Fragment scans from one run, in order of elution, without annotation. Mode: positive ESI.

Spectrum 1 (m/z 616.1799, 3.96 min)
Large (above 10% of base peak) | 299.141 498.153 558.157 584.256 616.176
Small (below 10%) | 287.144 290.927 515.349 557.161 599.247

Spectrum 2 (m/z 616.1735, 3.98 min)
Large (above 10% of base peak) | 99.989 290.930 480.220 498.149 599.249 600.261 616.180
Small (below 10%) | 229.922 289.948 557.169

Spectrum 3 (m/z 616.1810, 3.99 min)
Large (above 10% of base peak) | 171.077 329.213 349.954 468.243 475.985 480.212 518.854 540.005 557.157 599.252

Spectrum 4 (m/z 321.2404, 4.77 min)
Large (above 10% of base peak) | 97.099 277.109 321.238
Small (below 10%) | 166.974 229.911 283.130 293.887 297.956 319.227

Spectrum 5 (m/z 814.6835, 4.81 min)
Large (above 10% of base peak) | 184.073 185.075
Small (below 10%) | 86.099 200.979 262.118 425.129 570.860 730.475 795.006 814.691

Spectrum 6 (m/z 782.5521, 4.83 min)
Large (above 10% of base peak) | 184.073
Small (below 10%) | 180.874 423.079 464.358 481.307 526.286 561.373 673.982 730.041 780.537

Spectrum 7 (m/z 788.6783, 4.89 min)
Large (above 10% of base peak) | 184.073
Small (below 10%) | 218.994 441.148 645.088 698.748 720.985 722.945 740.146 785.580 786.582

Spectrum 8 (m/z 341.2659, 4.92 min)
Large (above 10% of base peak) | 233.090 334.846 339.153 341.264
Small (below 10%) | 82.026 148.119 281.278 281.304 295.900 297.250

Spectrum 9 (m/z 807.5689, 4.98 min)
Large (above 10% of base peak) | 184.073
Small (below 10%) | 185.078 312.032 479.581 541.353 693.409 717.757 726.988 767.500 804.551

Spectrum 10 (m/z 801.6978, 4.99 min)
Large (above 10% of base peak) | 184.075 801.691
Small (below 10%) | 183.999 185.081 205.202 311.827 319.234 465.122 483.248 799.682

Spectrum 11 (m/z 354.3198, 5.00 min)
Large (above 10% of base peak) | 96.017 107.058 115.967 117.073 121.070 147.083 311.028 313.291 331.300 349.311

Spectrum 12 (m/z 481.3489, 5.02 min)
Large (above 10% of base peak) | 281.249 299.142 416.202 481.352
Small (below 10%) | 171.135 184.896 311.188 314.986 337.245 375.292

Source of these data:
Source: Homo sapiens
Instrument: maXis
Preparation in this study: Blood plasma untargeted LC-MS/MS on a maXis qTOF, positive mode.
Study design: Human blood plasma was collected over time after a dose of probe drugs (omeprazole, dextromethorphan, caffeine, midazolam) before and after antibiotic treatment to test how the gut microbiome affects drug metabolism. The data also serve to test ion identity networking.
Sample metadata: treatment: probe drugs (omeprazole, dextromethorphan, caffeine, midazolam); time: 000 min after dosing; method: LC-MS/MS positive mode maXis; material: blood plasma; clinical group: before antibiotics
Dataset: INN - Drug Metabolism Blood
MassIVE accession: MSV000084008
